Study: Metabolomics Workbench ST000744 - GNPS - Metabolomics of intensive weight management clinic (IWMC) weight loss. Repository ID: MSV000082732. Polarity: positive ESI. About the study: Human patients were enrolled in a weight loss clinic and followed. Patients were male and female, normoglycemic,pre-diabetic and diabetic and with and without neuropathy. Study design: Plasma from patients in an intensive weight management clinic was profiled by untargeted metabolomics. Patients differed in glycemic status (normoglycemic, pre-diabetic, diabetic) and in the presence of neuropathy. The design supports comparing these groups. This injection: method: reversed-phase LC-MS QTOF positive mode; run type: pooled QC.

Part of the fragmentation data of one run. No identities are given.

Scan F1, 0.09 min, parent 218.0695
Top:
98.9721
High:
139.9968,158.0072
Mid:
158.9913,159.0269,183.0938,200.0166,200.0515,201.1060
Low:
54.9868,97.9881,99.0102,137.0928

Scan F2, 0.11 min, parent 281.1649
Top:
149.0231,150.0263,151.0278
High:
207.0906,281.1650
Mid:
206.0888
Low:
121.0279,122.0316,123.0338,205.0862

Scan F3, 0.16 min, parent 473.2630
Top:
473.2651
Mid:
59.0629,301.1392
Low:
195.0616,195.1782,256.9687,348.9601,352.9080,352.9698,410.9407,413.2891,414.9520,454.8274,456.2674

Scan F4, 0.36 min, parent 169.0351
Top:
141.0362,152.0040
High:
70.0394,96.0170,126.0267,151.0313
Mid:
53.0151,55.0308,69.0076,98.0324,123.0790,124.0105
Low:
125.0697,151.0728

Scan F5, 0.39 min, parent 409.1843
Top:
409.1834
High:
112.8962,310.8476
Mid:
114.8928,136.9393,212.8714,268.8310,276.9019
Low:
210.8721,212.9737,234.9197,244.9476,268.9998,308.8497

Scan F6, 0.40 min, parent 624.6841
Top:
292.8759,294.8743,526.7395
High:
112.8959,114.8923,136.9391,218.9432,234.9154,270.8268,316.9194,428.7592,444.9169,526.9125,542.8909

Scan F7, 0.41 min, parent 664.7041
Top:
292.8755,294.8734,468.7801,566.7559
High:
112.8960,114.8941,136.9405,218.9422,234.9160,270.8279,310.8491,316.9204,484.9201,566.9373

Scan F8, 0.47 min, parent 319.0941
Top:
319.0982
High:
136.9398,138.9384
Mid:
218.9457,220.9427,236.9158,274.9126
Low:
94.9304,160.8998,176.8746,176.9383,221.0333,234.9172,259.1270

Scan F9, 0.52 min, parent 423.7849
Top:
221.1521,326.2073,326.2270,342.1400,343.2596,347.0185,371.2573
High:
283.0475,311.2379,346.0324,353.2485,405.9370,407.2840,423.7900

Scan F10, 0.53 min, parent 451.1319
Top:
451.1342
Mid:
390.9831
Low:
112.8963,136.9388,144.9267,218.9446,286.9639,292.8752,352.8934,353.1510,368.8592,391.1565,415.3080,416.3209

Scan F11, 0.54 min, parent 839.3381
Top:
425.1360,453.1666
Mid:
839.3394

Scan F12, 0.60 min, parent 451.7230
Top:
416.3211,434.3395,435.3183
High:
339.2768,417.2969
Mid:
133.0738,159.1187,173.1286,391.9839,416.3380,417.2797,434.3195,435.1450
